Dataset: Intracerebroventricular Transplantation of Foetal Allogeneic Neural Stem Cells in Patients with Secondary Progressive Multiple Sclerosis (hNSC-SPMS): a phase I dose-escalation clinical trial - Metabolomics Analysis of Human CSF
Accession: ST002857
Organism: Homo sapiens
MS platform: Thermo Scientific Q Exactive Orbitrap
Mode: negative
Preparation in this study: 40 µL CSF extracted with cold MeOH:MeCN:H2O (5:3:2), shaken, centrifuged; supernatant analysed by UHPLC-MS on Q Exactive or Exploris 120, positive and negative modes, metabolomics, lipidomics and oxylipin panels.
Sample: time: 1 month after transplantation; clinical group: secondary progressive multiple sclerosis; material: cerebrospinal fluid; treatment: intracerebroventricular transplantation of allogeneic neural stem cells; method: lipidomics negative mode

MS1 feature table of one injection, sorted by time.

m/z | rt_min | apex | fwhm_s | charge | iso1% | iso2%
143.0814 | 1.61 | 9.7e3 | 15 | - | - | -
441.0175 | 1.61 | 9.5e3 | 4 | - | - | -
128.0341 | 1.61 | 8.0e3 | 3 | - | - | -
229.1439 | 1.62 | 1.0e4 | 7 | - | - | -
292.1670 | 1.62 | 1.0e4 | 3 | - | - | -
223.1199 | 1.63 | 2.3e4 | 5 | - | - | -
259.1198 | 1.63 | 1.9e4 | 11 | - | - | -
231.1247 | 1.63 | 1.3e4 | 22 | - | - | -
307.1918 | 1.64 | 4.7e4 | 5 | - | - | -
274.1567 | 1.64 | 1.2e4 | 6 | - | - | -
214.0982 | 1.64 | 1.0e4 | 10 | - | - | -
311.0630 | 1.64 | 1.0e4 | 2 | - | - | -
257.1868 | 1.64 | 7.4e3 | 3 | - | - | -
595.1222 | 1.65 | 1.2e4 | 6 | - | - | -
460.2063 | 1.65 | 1.1e4 | 5 | - | - | -
149.0597 | 1.65 | 1.0e4 | 6 | - | - | -
238.6722 | 1.66 | 4.3e4 | 11 | - | - | -
267.1355 | 1.66 | 1.7e4 | 25 | - | - | -
345.0687 | 1.66 | 1.6e4 | 3 | - | - | -
287.0622 | 1.66 | 1.4e4 | 5 | - | - | -
278.1880 | 1.66 | 1.1e4 | 12 | - | - | -
217.0980 | 1.66 | 8.7e3 | 4 | - | - | -
294.1826 | 1.67 | 1.2e4 | 7 | - | - | -
173.0923 | 1.67 | 9.2e3 | 6 | - | - | -
223.3755 | 1.67 | 1.1e5 | 5 | 1 | 12 | 11
297.5815 | 1.67 | 7.3e4 | 3 | - | - | -
201.3224 | 1.67 | 1.8e4 | 3 | - | - | -
303.0231 | 1.67 | 1.6e4 | 6 | - | - | -
151.0602 | 1.67 | 1.5e4 | 18 | - | - | -
289.1669 | 1.67 | 1.4e4 | 9 | - | - | -
396.2473 | 1.67 | 1.3e4 | 7 | - | - | -
284.9912 | 1.67 | 1.1e4 | 7 | - | - | -
239.1649 | 1.67 | 1.0e4 | 3 | - | - | -
295.1665 | 1.67 | 8.9e3 | 8 | - | - | -
135.0471 | 1.68 | 7.2e4 | 6 | 1 | 17 | -
173.0243 | 1.68 | 5.8e4 | 3 | - | - | -
197.1290 | 1.68 | 4.1e4 | 50 | - | - | -
349.0557 | 1.68 | 4.0e4 | 6 | - | - | -
219.0072 | 1.68 | 1.7e4 | 40 | - | - | -
252.1352 | 1.68 | 1.6e4 | 27 | - | - | -
195.0770 | 1.68 | 1.4e4 | 8 | - | - | -
158.8575 | 1.68 | 1.4e4 | 6 | - | - | -
236.1043 | 1.68 | 1.4e4 | 15 | - | - | -
152.9671 | 1.68 | 1.1e4 | 7 | - | - | -
184.1083 | 1.68 | 1.0e4 | 3 | - | - | -
395.0690 | 1.69 | 1.1e5 | 3 | 1 | 36 | 24
317.0717 | 1.69 | 8.6e4 | 4 | - | - | -
159.9445 | 1.69 | 7.0e4 | 5 | - | - | -
301.0411 | 1.69 | 6.9e4 | 5 | - | - | -
317.0545 | 1.69 | 6.2e4 | 6 | - | - | -
179.9037 | 1.69 | 5.3e4 | 4 | - | - | -
367.2131 | 1.69 | 3.4e4 | 3 | 1 | 37 | -
430.0173 | 1.69 | 3.3e4 | 3 | 1 | 43 | -
137.0264 | 1.69 | 2.6e4 | 4 | - | - | -
264.9834 | 1.69 | 2.5e4 | 3 | - | - | -
263.1402 | 1.69 | 1.5e4 | 24 | - | - | -
281.2491 | 1.69 | 1.4e4 | 28 | - | - | -
264.1717 | 1.69 | 1.4e4 | 25 | - | - | -
134.0599 | 1.69 | 1.2e4 | 17 | - | - | -
282.1827 | 1.69 | 1.2e4 | 4 | - | - | -
261.1455 | 1.69 | 1.2e4 | 6 | - | - | -
178.5019 | 1.69 | 1.1e4 | 3 | - | - | -
344.9989 | 1.69 | 9.8e3 | 14 | - | - | -
129.0545 | 1.69 | 9.8e3 | 12 | - | - | -
290.1517 | 1.69 | 8.7e3 | 4 | - | - | -
316.0572 | 1.69 | 8.2e4 | 7 | - | - | -
429.0194 | 1.69 | 1.6e4 | 5 | - | - | -
249.1241 | 1.69 | 1.5e4 | 9 | - | - | -
238.1447 | 1.69 | 1.3e4 | 9 | - | - | -
276.1716 | 1.69 | 1.3e4 | 24 | - | - | -
595.1008 | 1.69 | 1.0e4 | 4 | - | - | -
185.1288 | 1.69 | 8.9e3 | 4 | - | - | -
224.1287 | 1.70 | 2.3e4 | 38 | - | - | -
231.1346 | 1.70 | 2.0e4 | 19 | - | - | -
263.1517 | 1.70 | 1.7e4 | 23 | - | - | -
157.0609 | 1.70 | 1.5e4 | 27 | - | - | -
387.0975 | 1.70 | 1.3e4 | 6 | - | - | -
283.2284 | 1.70 | 1.1e4 | 2 | - | - | -
164.8945 | 1.70 | 1.1e4 | 4 | - | - | -
376.0424 | 1.70 | 1.0e4 | 2 | - | - | -
245.1294 | 1.70 | 9.3e3 | 5 | - | - | -
332.0521 | 1.71 | 6.5e4 | 5 | - | - | -
333.0491 | 1.71 | 4.2e4 | 6 | - | - | -
241.0027 | 1.71 | 1.8e4 | 4 | - | - | -
317.9767 | 1.71 | 1.7e4 | 26 | - | - | -
285.0267 | 1.71 | 1.2e4 | 24 | - | - | -
287.9945 | 1.71 | 1.2e4 | 4 | - | - | -
126.0548 | 1.71 | 1.1e4 | 10 | - | - | -
282.1464 | 1.71 | 1.0e4 | 9 | - | - | -
233.1546 | 1.72 | 7.0e4 | 4 | - | - | -
313.6542 | 1.72 | 2.8e4 | 6 | - | - | -
312.4988 | 1.72 | 2.7e4 | 5 | - | - | -
254.1509 | 1.72 | 9.8e3 | 6 | - | - | -
270.1544 | 1.72 | 8.7e3 | 2 | - | - | -
353.2003 | 1.73 | 1.9e4 | 6 | - | - | -
249.1355 | 1.73 | 1.5e4 | 23 | - | - | -
282.1827 | 1.73 | 1.4e4 | 6 | - | - | -
294.1827 | 1.73 | 1.3e4 | 4 | - | - | -
200.7269 | 1.73 | 1.2e4 | 5 | - | - | -
135.0442 | 1.73 | 1.0e4 | 8 | - | - | -
276.1359 | 1.73 | 7.7e3 | 2 | - | - | -
222.6840 | 1.74 | 4.4e4 | 4 | - | - | -
312.5061 | 1.74 | 2.3e4 | 5 | - | - | -
212.1402 | 1.74 | 1.5e4 | 3 | - | - | -
433.0121 | 1.74 | 1.4e4 | 5 | - | - | -
237.9925 | 1.74 | 1.4e4 | 12 | - | - | -
202.1442 | 1.74 | 1.3e4 | 17 | - | - | -
176.9802 | 1.74 | 1.2e4 | 2 | - | - | -
194.9812 | 1.74 | 1.1e4 | 5 | - | - | -
250.1449 | 1.74 | 1.0e4 | 4 | - | - | -
441.0173 | 1.74 | 1.0e4 | 3 | - | - | -
189.9788 | 1.74 | 9.2e3 | 13 | - | - | -
237.0437 | 1.74 | 2.0e4 | 8 | - | - | -
306.1823 | 1.74 | 1.3e4 | 19 | - | - | -
214.1890 | 1.74 | 1.1e4 | 9 | - | - | -
218.0931 | 1.74 | 9.5e3 | 3 | - | - | -
525.2496 | 1.75 | 6.4e4 | 20 | 1 | 38 | -
459.2029 | 1.75 | 5.2e4 | 5 | 1 | 36 | -
449.1735 | 1.75 | 2.5e4 | 3 | - | - | -
329.0736 | 1.75 | 1.4e4 | 6 | - | - | -
257.2397 | 1.75 | 1.0e4 | 3 | - | - | -
183.1020 | 1.75 | 9.7e3 | 4 | - | - | -
313.1650 | 1.76 | 1.6e4 | 7 | - | - | -
433.0665 | 1.76 | 1.4e4 | 3 | - | - | -
243.1352 | 1.76 | 1.3e4 | 12 | - | - | -
201.3221 | 1.76 | 1.3e4 | 5 | - | - | -
519.2968 | 1.76 | 8.9e3 | 3 | - | - | -
237.1360 | 1.76 | 8.6e3 | 5 | - | - | -
223.1085 | 1.76 | 2.1e4 | 32 | - | - | -
313.1769 | 1.76 | 1.5e4 | 7 | - | - | -
269.0133 | 1.76 | 1.3e4 | 18 | - | - | -
239.2012 | 1.76 | 9.2e3 | 3 | - | - | -
395.2441 | 1.77 | 7.9e4 | 4 | 1 | 24 | -
226.1196 | 1.77 | 1.7e4 | 26 | - | - | -
191.1183 | 1.77 | 1.3e4 | 22 | - | - | -
169.0609 | 1.77 | 9.2e3 | 6 | - | - | -
243.0355 | 1.77 | 8.0e3 | 4 | - | - | -
143.9903 | 1.77 | 7.2e3 | 4 | - | - | -
185.1541 | 1.78 | 6.0e4 | 128 | - | - | -
239.4435 | 1.78 | 4.3e4 | 6 | - | - | -
171.1018 | 1.78 | 4.1e4 | 61 | - | - | -
388.1559 | 1.78 | 1.7e4 | 5 | - | - | -
277.1563 | 1.78 | 1.4e4 | 25 | - | - | -
321.0625 | 1.78 | 1.0e4 | 3 | - | - | -
179.1012 | 1.78 | 9.0e3 | 2 | - | - | -
224.0321 | 1.79 | 1.1e5 | 6 | - | - | -
416.0197 | 1.79 | 3.5e4 | 5 | - | - | -
255.1964 | 1.79 | 2.9e4 | 41 | - | - | -
287.0622 | 1.79 | 2.1e4 | 6 | - | - | -
299.6196 | 1.79 | 1.8e4 | 3 | - | - | -
360.0169 | 1.79 | 1.5e4 | 15 | - | - | -
524.1362 | 1.79 | 1.5e4 | 17 | - | - | -
303.0031 | 1.79 | 1.2e4 | 6 | - | - | -
234.1582 | 1.79 | 1.1e4 | 2 | - | - | -
381.0715 | 1.79 | 1.2e5 | 5 | 1 | 32 | 23
286.0647 | 1.79 | 3.6e4 | 4 | - | - | -
177.0772 | 1.79 | 3.3e4 | 7 | - | - | -
169.0161 | 1.79 | 2.1e4 | 7 | - | - | -
210.0297 | 1.79 | 1.6e4 | 5 | - | - | -
289.1669 | 1.79 | 1.4e4 | 2 | - | - | -
393.9630 | 1.79 | 1.3e4 | 25 | - | - | -
392.0745 | 1.79 | 1.1e4 | 4 | - | - | -
303.0214 | 1.79 | 9.6e3 | 6 | - | - | -
127.0501 | 1.79 | 9.2e3 | 4 | - | - | -
187.1081 | 1.79 | 9.1e3 | 3 | - | - | -
321.0504 | 1.79 | 8.6e3 | 2 | - | - | -
134.0348 | 1.79 | 8.4e3 | 5 | - | - | -
184.1084 | 1.79 | 8.0e3 | 6 | - | - | -
168.0188 | 1.80 | 2.9e4 | 7 | - | - | -
421.2267 | 1.80 | 1.6e4 | 2 | - | - | -
296.1619 | 1.80 | 1.3e4 | 7 | - | - | -
169.0861 | 1.80 | 1.2e4 | 19 | - | - | -
316.9789 | 1.80 | 1.2e4 | 5 | - | - | -
209.0667 | 1.81 | 5.0e4 | 8 | - | - | -
358.9935 | 1.81 | 1.5e4 | 8 | - | - | -
152.9671 | 1.81 | 1.4e4 | 6 | - | - | -
274.1567 | 1.81 | 1.3e4 | 11 | - | - | -
264.1822 | 1.81 | 7.9e3 | 3 | - | - | -
315.0217 | 1.81 | 1.9e4 | 8 | - | - | -
223.1198 | 1.81 | 1.8e4 | 12 | - | - | -
719.3444 | 1.81 | 1.5e4 | 6 | - | - | -
217.0753 | 1.81 | 1.3e4 | 22 | - | - | -
235.1091 | 1.81 | 1.1e4 | 6 | - | - | -
218.0932 | 1.81 | 1.1e4 | 9 | - | - | -
258.1246 | 1.81 | 9.9e3 | 3 | - | - | -
301.1671 | 1.82 | 9.8e3 | 5 | - | - | -
377.0040 | 1.83 | 1.0e5 | 4 | 1 | 28 | 24
266.1513 | 1.83 | 2.4e4 | 38 | - | - | -
305.0231 | 1.83 | 1.1e4 | 5 | - | - | -
525.0415 | 1.83 | 9.1e3 | 3 | - | - | -
293.1799 | 1.84 | 4.2e4 | 4 | - | - | -
253.0751 | 1.84 | 1.9e4 | 8 | - | - | -
225.1856 | 1.84 | 1.4e4 | 11 | - | - | -
176.9802 | 1.84 | 1.1e4 | 3 | - | - | -
305.0315 | 1.84 | 8.4e3 | 2 | - | - | -
221.0486 | 1.84 | 8.0e3 | 3 | - | - | -
257.2397 | 1.85 | 1.3e4 | 9 | - | - | -
270.1545 | 1.85 | 9.4e3 | 4 | - | - | -
333.1386 | 1.86 | 3.9e4 | 6 | - | - | -
327.1808 | 1.86 | 1.5e4 | 4 | - | - | -
184.0095 | 1.86 | 1.1e4 | 15 | - | - | -
189.0066 | 1.86 | 9.5e3 | 3 | - | - | -
128.0341 | 1.86 | 8.8e3 | 5 | - | - | -
265.1481 | 1.86 | 1.0e5 | 13 | - | - | -
238.8918 | 1.86 | 1.3e4 | 17 | - | - | -
252.1605 | 1.86 | 1.1e4 | 5 | - | - | -
186.1574 | 1.86 | 1.1e4 | 5 | - | - | -
249.1243 | 1.87 | 1.3e4 | 13 | - | - | -
127.0500 | 1.87 | 9.7e3 | 3 | - | - | -
173.0923 | 1.87 | 8.0e3 | 3 | - | - | -
298.1565 | 1.88 | 2.7e4 | 11 | - | - | -
288.1820 | 1.88 | 2.5e4 | 5 | - | - | -
198.1241 | 1.88 | 1.6e4 | 25 | - | - | -
429.3010 | 1.88 | 1.6e4 | 5 | - | - | -
310.1778 | 1.88 | 1.5e4 | 23 | - | - | -
272.1505 | 1.88 | 1.3e4 | 9 | - | - | -
238.1198 | 1.88 | 1.3e4 | 11 | - | - | -
286.2031 | 1.88 | 1.0e4 | 9 | - | - | -
189.0776 | 1.88 | 9.9e3 | 4 | - | - | -
178.0866 | 1.88 | 9.4e3 | 5 | - | - | -
284.2676 | 1.88 | 3.5e4 | 41 | - | - | -
246.1249 | 1.88 | 1.9e4 | 26 | - | - | -
305.2161 | 1.88 | 1.8e4 | 6 | - | - | -
166.9928 | 1.88 | 1.7e4 | 33 | - | - | -
244.1555 | 1.88 | 1.5e4 | 20 | - | - | -
179.1181 | 1.88 | 1.3e4 | 14 | - | - | -
360.0169 | 1.88 | 1.3e4 | 5 | - | - | -
144.0556 | 1.88 | 1.1e4 | 9 | - | - | -
358.9936 | 1.88 | 1.1e4 | 2 | - | - | -
277.1843 | 1.89 | 7.0e4 | 24 | - | - | -
214.1890 | 1.89 | 1.3e4 | 8 | - | - | -
160.0970 | 1.89 | 9.7e3 | 4 | - | - | -
313.6564 | 1.90 | 6.5e4 | 2 | - | - | -
223.3752 | 1.90 | 5.8e4 | 3 | - | - | -
297.5808 | 1.90 | 3.5e4 | 3 | - | - | -
183.1021 | 1.90 | 1.1e4 | 4 | - | - | -
195.0770 | 1.90 | 1.1e4 | 13 | - | - | -
373.0996 | 1.91 | 1.1e5 | 4 | 1 | 24 | 18
349.0555 | 1.91 | 4.9e4 | 6 | 1 | 23 | 44
499.0722 | 1.91 | 1.8e4 | 4 | - | - | -
508.1214 | 1.91 | 1.5e4 | 23 | - | - | -
281.0159 | 1.91 | 1.3e4 | 8 | - | - | -
268.1667 | 1.91 | 1.3e4 | 13 | - | - | -
333.2284 | 1.91 | 1.1e4 | 4 | - | - | -
345.0340 | 1.91 | 2.6e4 | 40 | - | - | -
173.1174 | 1.91 | 1.1e4 | 4 | - | - | -
235.1088 | 1.91 | 1.1e4 | 3 | - | - | -
224.1480 | 1.91 | 1.1e4 | 3 | - | - | -
156.8938 | 1.91 | 9.6e3 | 4 | - | - | -
159.1017 | 1.91 | 8.6e3 | 4 | - | - | -
192.1022 | 1.92 | 1.6e4 | 28 | - | - | -
242.0383 | 1.92 | 1.3e4 | 4 | - | - | -
303.0208 | 1.92 | 1.3e4 | 4 | - | - | -
238.1447 | 1.92 | 1.2e4 | 11 | - | - | -
316.9788 | 1.92 | 1.0e4 | 2 | - | - | -
264.9836 | 1.92 | 8.6e3 | 3 | - | - | -
146.0236 | 1.92 | 8.4e3 | 4 | - | - | -
152.9671 | 1.93 | 1.1e4 | 3 | - | - | -
243.1350 | 1.93 | 1.1e4 | 7 | - | - | -
318.0718 | 1.93 | 1.0e4 | 4 | - | - | -
335.0611 | 1.93 | 9.4e3 | 3 | - | - | -
271.1665 | 1.93 | 9.3e3 | 2 | - | - | -
184.1084 | 1.93 | 9.2e3 | 3 | - | - | -
178.5018 | 1.93 | 8.1e3 | 2 | - | - | -
239.0233 | 1.93 | 3.4e4 | 12 | - | - | -
337.2060 | 1.93 | 1.8e4 | 2 | - | - | -
524.1347 | 1.93 | 1.4e4 | 2 | - | - | -
136.0504 | 1.93 | 1.3e4 | 10 | - | - | -
329.0734 | 1.93 | 1.2e4 | 4 | - | - | -
283.9948 | 1.93 | 1.1e4 | 2 | - | - | -
236.1041 | 1.93 | 1.1e4 | 3 | - | - | -
571.1117 | 1.93 | 1.0e4 | 3 | - | - | -
157.7894 | 1.93 | 9.7e3 | 3 | - | - | -
194.0817 | 1.93 | 9.6e3 | 3 | - | - | -
281.1511 | 1.94 | 1.8e4 | 24 | - | - | -
524.1121 | 1.94 | 1.4e4 | 9 | - | - | -
237.9926 | 1.94 | 1.3e4 | 9 | - | - | -
219.1249 | 1.94 | 1.0e4 | 11 | - | - | -
375.0611 | 1.95 | 1.4e4 | 4 | - | - | -
197.1541 | 1.95 | 1.1e4 | 3 | - | - | -
329.0213 | 1.95 | 1.0e4 | 6 | - | - | -
202.1079 | 1.95 | 9.2e3 | 3 | - | - | -
498.0938 | 1.95 | 1.8e4 | 25 | - | - | -
283.2284 | 1.95 | 1.2e4 | 13 | - | - | -
298.2471 | 1.95 | 1.0e4 | 6 | - | - | -
295.1666 | 1.95 | 8.7e3 | 7 | - | - | -
391.0196 | 1.96 | 3.5e4 | 3 | - | - | -
307.1917 | 1.97 | 6.1e4 | 5 | 1 | 27 | -
221.1543 | 1.97 | 2.4e4 | 19 | - | - | -
215.0094 | 1.97 | 2.0e4 | 37 | - | - | -
287.9945 | 1.97 | 1.6e4 | 11 | - | - | -
142.0863 | 1.97 | 1.5e4 | 6 | - | - | -
231.0901 | 1.97 | 1.0e4 | 5 | - | - | -
309.1746 | 1.98 | 2.8e4 | 7 | - | - | -
213.1240 | 1.98 | 2.1e4 | 23 | - | - | -
177.9674 | 1.98 | 1.7e4 | 26 | - | - | -
388.1557 | 1.98 | 1.5e4 | 5 | - | - | -
241.1194 | 1.98 | 1.4e4 | 26 | - | - | -
202.1444 | 1.98 | 1.3e4 | 6 | - | - | -
206.1293 | 1.98 | 1.1e4 | 5 | - | - | -
247.0314 | 1.98 | 1.1e5 | 3 | - | - | -
210.0659 | 1.98 | 1.0e5 | 3 | - | - | -
152.9671 | 1.98 | 8.6e4 | 4 | - | - | -
387.0976 | 1.98 | 8.5e4 | 4 | 1 | 38 | -
225.0617 | 1.98 | 7.3e4 | 3 | - | - | -
211.0635 | 1.98 | 5.9e4 | 4 | - | - | -
202.0289 | 1.98 | 5.8e4 | 7 | - | - | -
280.9820 | 1.98 | 4.8e4 | 3 | - | - | -
281.9799 | 1.98 | 4.7e4 | 3 | - | - | -
169.0337 | 1.98 | 4.6e4 | 4 | - | - | -
193.0352 | 1.98 | 4.3e4 | 4 | - | - | -
207.0874 | 1.98 | 4.3e4 | 4 | - | - | -
147.0293 | 1.98 | 4.1e4 | 3 | - | - | -
504.0358 | 1.98 | 4.1e4 | 4 | - | - | -
209.0303 | 1.98 | 3.8e4 | 6 | - | - | -
153.0022 | 1.98 | 3.6e4 | 4 | - | - | -
151.9874 | 1.98 | 3.2e4 | 3 | - | - | -
168.0189 | 1.98 | 3.0e4 | 4 | - | - | -
136.9721 | 1.98 | 2.1e4 | 5 | - | - | -
152.9845 | 1.98 | 2.1e4 | 4 | - | - | -
156.1019 | 1.98 | 1.8e4 | 8 | - | - | -
169.0158 | 1.98 | 1.8e4 | 3 | - | - | -
240.1605 | 1.98 | 1.6e4 | 2 | - | - | -
173.1173 | 1.98 | 1.3e4 | 4 | - | - | -
165.2626 | 1.99 | 1.2e5 | 5 | - | - | -
527.0205 | 1.99 | 3.8e4 | 4 | - | - | -
179.0193 | 1.99 | 3.5e4 | 4 | - | - | -
301.1445 | 1.99 | 2.3e4 | 36 | - | - | -
345.0681 | 1.99 | 2.0e4 | 7 | - | - | -
743.1397 | 2.00 | 1.2e5 | 4 | - | - | -
226.9865 | 2.00 | 1.0e5 | 4 | - | - | -
429.0464 | 2.00 | 9.4e4 | 4 | - | - | -
240.0639 | 2.00 | 8.8e4 | 10 | - | - | -
471.0663 | 2.00 | 8.5e4 | 3 | 1 | 37 | -
244.9974 | 2.00 | 8.3e4 | 3 | - | - | -
419.0507 | 2.00 | 7.0e4 | 4 | - | - | -
509.0642 | 2.00 | 7.0e4 | 3 | - | - | -
232.9244 | 2.00 | 7.0e4 | 3 | - | - | -
454.0687 | 2.00 | 6.5e4 | 5 | - | - | -
457.0644 | 2.00 | 5.9e4 | 3 | - | - | -
208.9755 | 2.00 | 5.6e4 | 6 | - | - | -
228.9659 | 2.00 | 5.4e4 | 3 | - | - | -
154.9463 | 2.00 | 4.7e4 | 3 | - | - | -
746.1377 | 2.00 | 4.3e4 | 3 | - | - | -
581.0491 | 2.00 | 4.3e4 | 3 | - | - | -
479.1085 | 2.00 | 4.2e4 | 3 | - | - | -
505.0181 | 2.00 | 4.1e4 | 3 | - | - | -
507.0306 | 2.00 | 4.0e4 | 4 | - | - | -
463.0958 | 2.00 | 3.9e4 | 3 | - | - | -
579.0699 | 2.00 | 3.8e4 | 3 | - | - | -
302.0056 | 2.00 | 3.6e4 | 9 | - | - | -
507.1392 | 2.00 | 3.5e4 | 5 | - | - | -
453.0913 | 2.00 | 3.4e4 | 4 | - | - | -
581.1038 | 2.00 | 3.2e4 | 3 | - | - | -
507.0137 | 2.00 | 3.1e4 | 4 | - | - | -
360.0842 | 2.00 | 2.8e4 | 5 | - | - | -
488.1083 | 2.00 | 2.6e4 | 5 | - | - | -
347.0116 | 2.00 | 2.6e4 | 3 | - | - | -
303.0030 | 2.00 | 2.5e4 | 9 | - | - | -
284.9746 | 2.00 | 2.4e4 | 5 | - | - | -
311.0630 | 2.00 | 2.3e4 | 20 | - | - | -
171.0191 | 2.00 | 2.0e4 | 30 | - | - | -
310.1779 | 2.00 | 1.8e4 | 6 | - | - | -
212.1402 | 2.00 | 1.7e4 | 12 | - | - | -
390.2710 | 2.00 | 1.6e4 | 3 | - | - | -
176.9803 | 2.00 | 1.3e4 | 5 | - | - | -
126.0548 | 2.00 | 1.2e4 | 9 | - | - | -
389.8769 | 2.02 | 1.2e5 | 5 | - | - | -
388.2839 | 2.02 | 8.0e4 | 5 | 1 | 42 | -
595.1012 | 2.02 | 7.5e4 | 4 | 1 | 60 | 29
297.5841 | 2.02 | 5.8e4 | 3 | - | - | -
390.8851 | 2.02 | 4.0e4 | 3 | - | - | -
296.5181 | 2.02 | 4.0e4 | 5 | - | - | -
473.1093 | 2.02 | 3.3e4 | 7 | - | - | -
222.6833 | 2.02 | 3.0e4 | 9 | - | - | -
594.1230 | 2.02 | 2.8e4 | 7 | - | - | -
225.1604 | 2.02 | 2.3e4 | 12 | - | - | -
227.1399 | 2.02 | 2.2e4 | 13 | - | - | -
341.2081 | 2.02 | 2.0e4 | 14 | - | - | -
378.9844 | 2.02 | 1.9e4 | 12 | - | - | -
179.0560 | 2.02 | 1.6e4 | 7 | - | - | -
317.0716 | 2.03 | 1.2e5 | 6 | - | - | -
135.0471 | 2.03 | 1.2e5 | 7 | - | - | -
159.9448 | 2.03 | 9.7e4 | 7 | - | - | -
316.0576 | 2.03 | 8.7e4 | 6 | - | - | -
301.0409 | 2.03 | 8.6e4 | 7 | - | - | -
173.0243 | 2.03 | 7.8e4 | 6 | - | - | -
179.9040 | 2.03 | 7.0e4 | 6 | - | - | -
312.5037 | 2.03 | 5.6e4 | 3 | - | - | -
430.0170 | 2.03 | 5.4e4 | 4 | 1 | 35 | -
367.2127 | 2.03 | 4.6e4 | 6 | - | - | -
137.0264 | 2.03 | 4.2e4 | 6 | - | - | -
429.0190 | 2.03 | 3.0e4 | 8 | - | - | -
376.0247 | 2.03 | 2.9e4 | 7 | - | - | -
434.3202 | 2.03 | 2.7e4 | 7 | - | - | -
431.0874 | 2.03 | 2.7e4 | 2 | - | - | -
287.0446 | 2.03 | 2.6e4 | 4 | - | - | -
279.1639 | 2.03 | 2.5e4 | 7 | - | - | -
158.8577 | 2.03 | 2.2e4 | 9 | - | - | -
294.1826 | 2.03 | 1.8e4 | 24 | - | - | -
